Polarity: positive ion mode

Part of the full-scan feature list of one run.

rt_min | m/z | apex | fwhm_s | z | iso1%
16.06 | 536.521 | 4.1e1 | 3 | - | -
16.06 | 540.548 | 3.8e1 | 2 | - | -
16.06 | 638.667 | 3.4e1 | 8 | - | -
16.06 | 651.685 | 2.1e1 | 6 | - | -
16.06 | 703.701 | 1.9e1 | 5 | - | -
16.06 | 509.503 | 1.6e1 | 4 | - | -
16.06 | 149.032 | 1.6e1 | 6 | - | -
16.06 | 707.715 | 1.3e1 | 4 | - | -
16.07 | 184.992 | 4.6e1 | 5 | - | -
16.07 | 593.586 | 3.7e1 | 13 | - | -
16.07 | 688.674 | 2.4e1 | 4 | - | -
16.07 | 145.965 | 2.2e1 | 7 | - | -
16.07 | 596.619 | 5.4e1 | 4 | - | -
16.07 | 616.599 | 3.6e1 | 8 | - | -
16.07 | 102.128 | 2.9e1 | 5 | - | -
16.07 | 603.574 | 2.8e1 | 5 | - | -
16.07 | 642.602 | 2.7e1 | 3 | - | -
16.07 | 595.601 | 2.7e1 | 4 | - | -
16.07 | 535.507 | 2.3e1 | 15 | - | -
16.07 | 615.564 | 2.1e1 | 5 | - | -
16.07 | 110.024 | 1.4e1 | 4 | - | -
16.07 | 717.717 | 9.6e0 | 5 | - | -
16.07 | 751.514 | 8.1e0 | 4 | - | -
16.08 | 582.599 | 5.7e1 | 10 | - | -
16.08 | 562.546 | 4.8e1 | 5 | 1 | 57
16.08 | 636.641 | 4.2e1 | 4 | - | -
16.08 | 633.636 | 2.9e1 | 7 | - | -
16.08 | 546.498 | 2.0e1 | 5 | - | -
16.08 | 273.175 | 2.0e1 | 10 | - | -
16.08 | 100.017 | 1.8e1 | 8 | - | -
16.08 | 506.483 | 1.5e1 | 4 | - | -
16.08 | 436.382 | 1.4e1 | 5 | - | -
16.08 | 729.715 | 1.1e1 | 4 | - | -
16.09 | 664.684 | 4.0e1 | 6 | - | -
16.09 | 526.541 | 3.5e1 | 2 | - | -
16.09 | 551.552 | 2.8e1 | 6 | - | -
16.09 | 243.898 | 2.8e1 | 4 | - | -
16.09 | 537.527 | 2.1e1 | 6 | - | -
16.09 | 670.638 | 1.7e1 | 4 | - | -
16.09 | 142.999 | 1.5e1 | 7 | - | -
16.09 | 101.512 | 1.2e1 | 8 | - | -
16.10 | 568.594 | 5.7e1 | 13 | - | -
16.10 | 146.985 | 3.4e1 | 8 | - | -
16.10 | 629.592 | 2.9e1 | 3 | - | -
16.10 | 496.504 | 2.4e1 | 6 | - | -
16.10 | 583.613 | 2.1e1 | 4 | - | -
16.10 | 627.577 | 1.7e1 | 6 | - | -
16.10 | 742.731 | 1.5e1 | 5 | - | -
16.10 | 391.299 | 1.3e1 | 7 | - | -
16.10 | 599.638 | 1.1e1 | 3 | - | -
16.10 | 101.014 | 8.7e0 | 4 | - | -
16.11 | 524.531 | 4.4e1 | 6 | - | -
16.11 | 605.599 | 4.0e1 | 9 | - | -
16.11 | 623.634 | 3.4e1 | 5 | - | -
16.11 | 637.644 | 3.3e1 | 4 | - | -
16.11 | 677.687 | 2.6e1 | 3 | - | -
16.11 | 642.616 | 2.4e1 | 2 | - | -
16.11 | 573.525 | 1.9e1 | 6 | - | -
16.11 | 655.596 | 1.4e1 | 6 | - | -
16.12 | 554.574 | 5.4e1 | 24 | - | -
16.12 | 601.570 | 2.3e1 | 3 | - | -
16.12 | 715.220 | 2.0e1 | 5 | - | -
16.12 | 689.662 | 1.6e1 | 3 | - | -
16.12 | 365.111 | 1.3e1 | 9 | - | -
16.12 | 124.088 | 1.2e1 | 5 | - | -
16.13 | 536.522 | 4.2e1 | 4 | - | -
16.13 | 141.967 | 3.7e1 | 6 | - | -
16.13 | 656.611 | 2.5e1 | 5 | - | -
16.13 | 339.363 | 2.3e1 | 6 | - | -
16.13 | 530.477 | 1.1e1 | 7 | - | -
16.13 | 492.453 | 1.1e1 | 6 | - | -
16.13 | 740.704 | 9.1e0 | 5 | - | -
16.13 | 184.996 | 4.8e1 | 5 | - | -
16.13 | 632.626 | 4.6e1 | 8 | - | -
16.13 | 626.633 | 3.0e1 | 4 | - | -
16.13 | 570.601 | 2.5e1 | 9 | - | -
16.13 | 728.730 | 1.3e1 | 8 | - | -
16.13 | 452.412 | 1.2e1 | 5 | - | -
16.13 | 717.702 | 1.1e1 | 6 | - | -
16.13 | 171.155 | 1.1e1 | 6 | - | -
16.13 | 641.684 | 1.0e1 | 4 | - | -
16.13 | 115.967 | 1.0e1 | 5 | - | -
16.14 | 564.551 | 5.2e1 | 5 | - | -
16.14 | 607.604 | 4.2e1 | 6 | - | -
16.14 | 581.587 | 3.6e1 | 6 | - | -
16.14 | 146.990 | 3.6e1 | 7 | - | -
16.14 | 609.606 | 3.1e1 | 5 | - | -
16.14 | 577.557 | 3.0e1 | 9 | - | -
16.14 | 586.538 | 2.7e1 | 7 | - | -
16.14 | 413.287 | 2.6e1 | 4 | - | -
16.14 | 572.532 | 2.2e1 | 7 | - | -
16.14 | 558.511 | 1.8e1 | 5 | - | -
16.14 | 145.958 | 1.3e1 | 3 | - | -
16.15 | 620.623 | 4.7e1 | 8 | - | -
16.15 | 551.542 | 4.2e1 | 6 | - | -
16.15 | 182.972 | 3.9e1 | 7 | - | -
16.15 | 676.689 | 3.3e1 | 6 | - | -
16.15 | 628.602 | 2.9e1 | 3 | - | -
16.15 | 614.564 | 2.8e1 | 4 | - | -
16.15 | 715.205 | 1.9e1 | 4 | - | -
